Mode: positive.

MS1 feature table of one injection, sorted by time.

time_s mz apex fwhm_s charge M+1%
1018 515.405 7.8e1 8 - -
1018 695.592 6.7e1 3 - -
1018 796.497 5.4e1 5 - -
1018 496.451 1.3e2 7 - -
1018 605.369 9.3e1 5 - -
1018 775.466 8.9e1 5 - -
1018 558.478 8.6e1 4 - -
1018 307.225 8.5e1 4 - -
1018 1514.978 7.1e1 3 - -
1018 381.320 6.6e1 5 - -
1018 405.307 6.0e1 4 - -
1018 1555.013 5.7e1 4 - -
1018 644.480 5.5e1 6 - -
1018 702.664 5.3e1 7 - -
1018 766.721 4.9e1 4 - -
1019 753.483 1.3e2 5 - -
1019 672.413 1.2e2 5 - -
1019 670.575 1.2e2 11 - -
1019 630.572 1.0e2 8 - -
1019 627.506 9.2e1 5 - -
1019 689.627 5.9e1 5 - -
1019 547.464 1.0e2 4 - -
1019 518.452 9.5e1 23 - -
1019 509.460 9.3e1 4 - -
1019 763.509 8.9e1 5 - -
1019 439.378 6.8e1 7 - -
1019 1058.767 6.1e1 3 - -
1019 607.272 6.0e1 4 - -
1020 556.445 1.4e2 4 - -
1020 491.409 1.0e2 13 - -
1020 610.603 9.9e1 7 - -
1020 441.366 9.6e1 6 - -
1020 672.614 8.1e1 3 - -
1020 544.468 7.6e1 5 - -
1020 569.573 5.5e1 3 - -
1020 540.423 6.9e1 5 - -
1020 727.604 6.3e1 4 - -
1021 1701.063 1.2e2 4 1 94
1021 629.522 1.1e2 7 - -
1021 465.406 8.8e1 5 - -
1021 1707.026 5.9e1 3 - -
1021 740.644 5.8e1 10 - -
1021 650.520 5.5e1 4 - -
1021 407.334 5.2e1 3 - -
1021 549.499 1.0e2 5 - -
1021 384.342 8.2e1 3 - -
1021 193.158 6.1e1 2 - -
1021 211.169 4.9e1 3 - -
1022 1274.883 1.3e2 3 1 83
1022 678.654 1.3e2 7 - -
1022 543.432 1.1e2 5 - -
1022 518.446 1.1e2 11 - -
1022 1025.622 7.6e1 8 - -
1022 639.534 7.6e1 3 - -
1022 493.425 1.2e2 18 - -
1022 593.565 1.1e2 6 - -
1022 523.482 1.1e2 8 - -
1022 652.647 8.4e1 10 - -
1022 1892.155 6.0e1 4 - -
1022 406.321 6.0e1 4 - -
1023 635.579 1.3e2 10 - -
1023 998.600 1.3e2 7 1 62
1023 568.454 1.2e2 8 - -
1023 551.519 9.7e1 6 - -
1023 465.394 9.6e1 5 - -
1023 539.511 9.4e1 4 - -
1023 980.602 8.6e1 7 1 68
1023 461.375 7.7e1 3 - -
1023 595.479 7.6e1 4 - -
1023 1037.630 7.3e1 8 - -
1023 697.571 7.2e1 13 - -
1023 335.276 1.4e2 26 - -
1023 506.450 1.3e2 10 - -
1023 596.593 1.3e2 27 - -
1023 473.358 1.2e2 8 - -
1023 547.483 1.0e2 4 - -
1023 627.518 9.8e1 4 - -
1023 641.533 9.7e1 5 - -
1023 703.532 9.7e1 4 - -
1023 663.632 9.5e1 5 - -
1023 699.584 9.0e1 5 - -
1023 1038.633 9.0e1 7 1 60
1023 740.636 7.0e1 4 - -
1023 611.177 6.4e1 16 - -
1023 971.584 5.3e1 3 - -
1023 990.532 5.2e1 5 - -
1023 433.348 5.1e1 11 - -
1023 513.509 4.2e1 7 - -
1024 379.303 1.2e2 8 - -
1024 759.203 1.2e2 13 - -
1024 519.449 1.1e2 9 - -
1024 555.441 9.2e1 5 - -
1024 911.472 5.9e1 8 - -
1024 537.158 5.7e1 8 - -
1024 456.440 5.4e1 4 - -
1024 555.548 5.3e1 3 - -
1024 349.287 4.2e1 4 - -
1024 517.418 1.4e2 3 - -
1024 568.566 1.2e2 13 - -
1024 557.449 1.2e2 4 - -
1024 591.540 1.2e2 10 - -
1024 698.598 1.1e2 5 - -
1024 466.420 1.1e2 3 - -
1024 544.459 9.7e1 5 - -
1024 478.420 9.7e1 14 - -
1024 760.200 9.5e1 8 - -
1024 942.554 7.5e1 4 - -
1024 583.574 7.4e1 4 - -
1024 611.503 6.9e1 7 - -
1024 417.309 6.5e1 9 - -
1024 660.468 6.0e1 8 - -
1024 977.521 5.5e1 4 - -
1024 748.536 4.6e1 5 - -
1024 584.603 4.4e1 6 - -
1024 538.159 4.3e1 4 - -
1025 610.596 1.4e2 9 - -
1025 543.439 1.2e2 9 - -
1025 934.512 1.1e2 7 - -
1025 533.465 9.7e1 12 - -
1025 437.374 9.0e1 4 - -
1025 853.433 9.0e1 12 - -
1025 511.488 7.9e1 4 - -
1025 411.350 7.3e1 22 - -
1025 688.512 7.3e1 4 - -
1025 849.476 7.2e1 7 - -
1025 525.415 6.8e1 6 - -
1025 453.404 6.7e1 6 - -
1025 977.503 5.6e1 3 - -
1025 1026.629 5.2e1 5 - -
1025 676.635 1.3e2 4 - -
1025 540.527 1.3e2 17 - -
1025 616.459 1.1e2 19 - -
1025 273.168 9.5e1 10 - -
1025 540.434 9.0e1 5 - -
1025 463.393 8.7e1 6 - -
1025 425.366 7.7e1 8 - -
1025 420.333 6.7e1 5 - -
1025 354.286 6.4e1 4 - -
1025 949.470 5.8e1 6 - -
1025 457.346 5.7e1 4 - -
1025 322.295 4.6e1 2 - -
1026 546.477 1.4e2 9 - -
1026 560.500 1.3e2 9 - -
1026 423.347 9.4e1 3 - -
1026 450.390 9.0e1 10 - -
1026 706.673 7.9e1 7 - -
1026 772.220 5.0e1 6 - -
1026 922.511 4.4e1 3 - -
1026 490.420 9.2e1 42 - -
1026 526.526 9.1e1 4 - -
1026 688.495 5.6e1 3 - -
1026 761.203 5.4e1 2 - -
1027 596.587 1.4e2 4 - -
1027 547.469 1.1e2 6 - -
1027 501.394 1.0e2 10 - -
1027 961.541 1.0e2 5 - -
1027 611.518 8.9e1 4 - -
1027 715.611 7.6e1 5 - -
1027 435.359 7.3e1 7 - -
1027 711.605 7.1e1 8 - -
1027 902.508 6.6e1 4 - -
1027 471.362 6.5e1 12 - -
1027 392.289 6.2e1 11 - -
1027 611.622 5.5e1 5 - -
1027 291.249 5.4e1 4 - -
1027 612.503 1.4e2 5 - -
1027 605.557 1.3e2 4 - -
1027 527.418 1.2e2 25 - -
1027 532.468 1.1e2 6 - -
1027 598.503 1.1e2 8 - -
1027 701.571 1.0e2 9 - -
1027 467.417 9.6e1 13 - -
1027 744.572 9.4e1 10 - -
1027 690.662 8.9e1 12 - -
1027 666.671 7.7e1 10 - -
1027 862.477 7.1e1 5 - -
1027 383.325 6.3e1 20 - -
1028 480.431 1.3e2 44 - -
1028 662.633 1.3e2 12 - -
1028 557.442 1.2e2 24 - -
1028 569.449 1.0e2 9 - -
1028 515.411 1.0e2 20 - -
1028 464.401 9.8e1 17 - -
1028 439.385 9.4e1 13 - -
1028 437.369 9.1e1 17 - -
1028 596.484 7.3e1 6 - -
1028 610.171 7.0e1 36 - -
1028 760.574 6.5e1 4 - -
1028 367.309 6.4e1 18 - -
1028 679.653 6.0e1 5 - -
1028 854.440 5.6e1 6 - -
1028 788.586 5.5e1 3 - -
1028 670.571 1.4e2 15 - -
1028 561.486 1.4e2 5 - -
1028 698.584 1.3e2 6 - -
1028 452.394 1.3e2 37 - -
1028 728.588 1.2e2 5 - -
1028 525.492 1.2e2 4 - -
1028 595.577 1.1e2 11 - -
1028 617.463 1.1e2 3 - -
1028 491.412 1.0e2 7 - -
1028 380.322 1.0e2 23 - -
1028 394.332 1.0e2 9 - -
1028 459.341 1.0e2 12 - -
1028 447.355 9.1e1 19 - -
1028 422.364 8.9e1 7 - -
1028 655.552 8.9e1 6 - -
1028 436.372 7.9e1 10 - -
1028 381.315 7.7e1 21 - -
1028 403.297 6.9e1 12 - -
1028 569.573 6.5e1 4 - -
1028 426.390 5.5e1 3 - -
1029 660.611 1.3e2 9 1 66
1029 519.442 1.3e2 22 - -
1029 621.586 1.3e2 8 - -
1029 540.534 1.2e2 8 - -
1029 626.526 1.1e2 10 - -
1029 481.429 1.0e2 7 - -
1029 512.505 1.0e2 27 - -
1029 544.462 1.0e2 20 - -
1029 516.429 8.6e1 13 - -
1029 713.587 7.9e1 14 - -
1029 770.478 7.9e1 4 - -
1029 790.577 7.8e1 13 - -
1029 397.334 7.7e1 12 - -
1029 533.360 6.4e1 8 - -
1029 584.592 5.0e1 6 - -
1029 870.687 4.2e1 4 - -
1029 677.486 4.0e1 7 - -
1029 631.543 1.4e2 5 - -
1029 517.418 1.3e2 6 - -
1029 452.400 1.2e2 7 - -
1029 712.601 1.1e2 9 - -
1029 599.487 1.1e2 5 - -
1029 643.538 1.1e2 7 - -
1029 641.530 9.9e1 3 - -
1029 609.596 9.2e1 5 - -
1029 502.417 8.3e1 18 - -
1029 500.400 7.4e1 16 - -
1029 417.302 7.2e1 7 - -
1029 514.413 7.2e1 14 - -
1029 689.516 6.6e1 4 - -
1029 725.601 6.3e1 4 - -
1029 446.332 5.8e1 7 - -
1029 570.585 4.9e1 9 - -
1029 427.390 3.6e1 4 - -
1030 596.595 1.4e2 11 1 53
1030 664.646 1.1e2 11 - -
1030 463.386 1.1e2 22 - -
1030 393.312 1.1e2 29 - -
1030 420.325 8.6e1 4 - -
1030 474.383 6.9e1 12 - -
1030 322.291 6.2e1 4 - -
1030 788.599 6.1e1 3 - -
1030 336.295 5.4e1 7 - -
1030 369.307 5.2e1 6 - -
1030 810.682 4.6e1 8 - -
1030 575.510 1.3e2 8 - -
1030 650.635 1.2e2 20 - -
1030 487.366 1.1e2 7 - -
1030 525.500 1.0e2 4 - -
1030 699.572 1.0e2 5 - -
1030 526.526 9.8e1 5 - -
1030 476.401 9.6e1 8 - -
1030 583.472 9.2e1 7 - -
1030 421.346 8.1e1 16 - -
1030 457.338 6.9e1 8 - -
1030 789.594 6.6e1 8 - -
1030 772.590 5.3e1 7 - -
1030 898.731 5.0e1 4 - -
1031 559.473 1.1e2 17 - -
1031 449.372 1.0e2 23 - -
1031 379.301 1.0e2 21 - -
1031 499.391 1.0e2 44 - -
1031 671.562 1.0e2 4 - -
1031 451.386 1.0e2 19 - -
1031 703.545 9.1e1 4 - -
1031 405.311 8.7e1 25 - -
1031 395.331 8.7e1 34 - -
1031 462.392 7.6e1 14 - -
1031 525.398 6.2e1 6 - -
1031 834.592 6.0e1 3 - -
1032 491.416 1.1e2 14 - -
1032 767.486 4.5e1 4 - -
1032 716.693 3.9e1 3 - -
1032 537.498 1.2e2 8 - -
1032 674.628 1.1e2 13 - -
1032 657.552 1.0e2 9 - -
1032 526.518 1.0e2 5 - -
1032 704.673 7.4e1 11 - -
1032 426.382 5.7e1 6 - -
1032 470.455 5.1e1 6 - -
1032 291.254 5.1e1 7 - -
1032 377.307 5.0e1 3 - -
1033 505.427 1.3e2 11 - -
1033 495.433 1.1e2 4 - -
1033 509.470 9.7e1 3 - -
1033 461.373 9.3e1 5 - -
1033 665.462 7.8e1 3 - -
1033 541.431 7.5e1 6 - -
1033 669.573 7.3e1 4 - -
1033 536.151 6.7e1 3 - -
1033 402.285 6.3e1 18 - -
1033 422.361 6.3e1 6 - -
1033 569.570 5.9e1 8 - -
1033 368.303 4.6e1 6 - -
1033 182.191 4.3e1 9 - -
1033 591.531 1.3e2 4 - -
1033 701.559 1.0e2 5 - -
1033 453.399 9.0e1 11 - -
1033 354.282 5.9e1 6 - -
1033 555.557 5.5e1 10 - -
1033 733.508 5.3e1 6 - -
1033 444.330 5.0e1 2 - -
1033 349.292 4.0e1 4 - -
1034 533.464 1.3e2 18 - -
1034 731.479 1.3e2 7 - -
1034 680.468 1.2e2 8 - -
1034 598.504 1.1e2 2 - -
1034 652.642 1.0e2 4 - -
1034 685.428 9.9e1 5 - -
1034 649.617 9.9e1 6 - -
1034 423.339 9.1e1 4 - -
1034 647.604 8.4e1 3 - -
1034 724.612 7.8e1 4 - -
1034 663.633 7.1e1 5 - -
1034 498.495 7.0e1 13 - -
1034 409.350 6.4e1 6 - -
1034 583.584 6.3e1 9 - -
1034 484.479 6.1e1 9 - -
1034 448.367 5.1e1 3 - -
1034 505.434 1.1e2 10 - -
1034 459.338 9.9e1 9 - -
1034 415.297 9.5e1 14 - -
1034 659.499 8.1e1 7 - -
1034 630.462 7.5e1 5 - -
1034 555.431 6.9e1 5 - -
1034 745.576 6.7e1 9 - -
1034 427.381 3.8e1 3 - -
1035 560.501 1.3e2 4 - -
1035 483.410 1.2e2 8 - -
1035 543.436 1.2e2 6 - -
1035 479.419 1.1e2 9 - -
1035 102.092 7.4e1 21 - -
1035 371.274 6.7e1 5 - -
1035 406.328 4.9e1 14 - -
1035 563.499 1.4e2 4 - -
1035 549.490 1.2e2 5 - -
1035 569.458 9.8e1 6 - -
1035 488.396 8.3e1 4 - -
1035 702.667 7.0e1 6 - -
1035 788.593 6.0e1 7 - -
1035 716.680 5.2e1 5 - -
1036 700.553 1.3e2 5 - -
1036 638.642 9.0e1 5 1 52
1036 490.411 9.0e1 4 - -
1036 747.527 8.8e1 3 - -
1036 555.442 8.4e1 8 - -
1036 616.446 8.3e1 3 - -
1036 421.338 7.2e1 4 - -
1036 553.437 5.3e1 5 - -
1036 611.627 4.8e1 4 - -
1036 557.448 1.3e2 3 - -
1036 532.462 1.2e2 6 - -
1036 662.635 1.1e2 5 - -
1036 657.536 1.1e2 6 - -
1036 664.642 1.1e2 7 - -
1036 429.311 1.0e2 19 - -
1036 705.502 7.9e1 6 - -
1036 713.600 6.3e1 3 - -
1036 513.515 3.7e1 5 - -
1037 568.566 1.4e2 14 - -
1037 660.621 1.1e2 13 - -
1037 598.513 1.1e2 2 - -
1037 495.454 1.0e2 7 - -
1037 669.563 9.2e1 5 - -
1037 420.327 8.3e1 6 - -
1037 313.232 6.8e1 16 - -
1037 498.488 6.8e1 6 - -
1037 425.365 6.5e1 4 - -
1037 720.706 5.3e1 4 - -
1037 630.574 1.4e2 7 - -
1037 640.564 1.1e2 5 - -
1037 619.578 1.0e2 10 - -
1037 467.408 9.5e1 3 - -
1037 449.376 9.2e1 11 - -
1037 624.623 9.0e1 4 - -
1037 625.505 7.6e1 4 - -
1037 417.311 6.6e1 5 - -
1037 610.161 5.1e1 5 - -
1037 702.207 3.8e1 6 - -
1038 554.543 1.4e2 18 - -
1038 523.479 1.3e2 22 - -
1038 547.477 1.1e2 15 - -
1038 595.577 1.1e2 15 - -
1038 621.591 1.1e2 6 - -
1038 405.315 7.9e1 4 - -
1038 540.435 7.8e1 5 - -
1038 715.590 7.8e1 5 - -
1038 436.378 6.9e1 14 - -
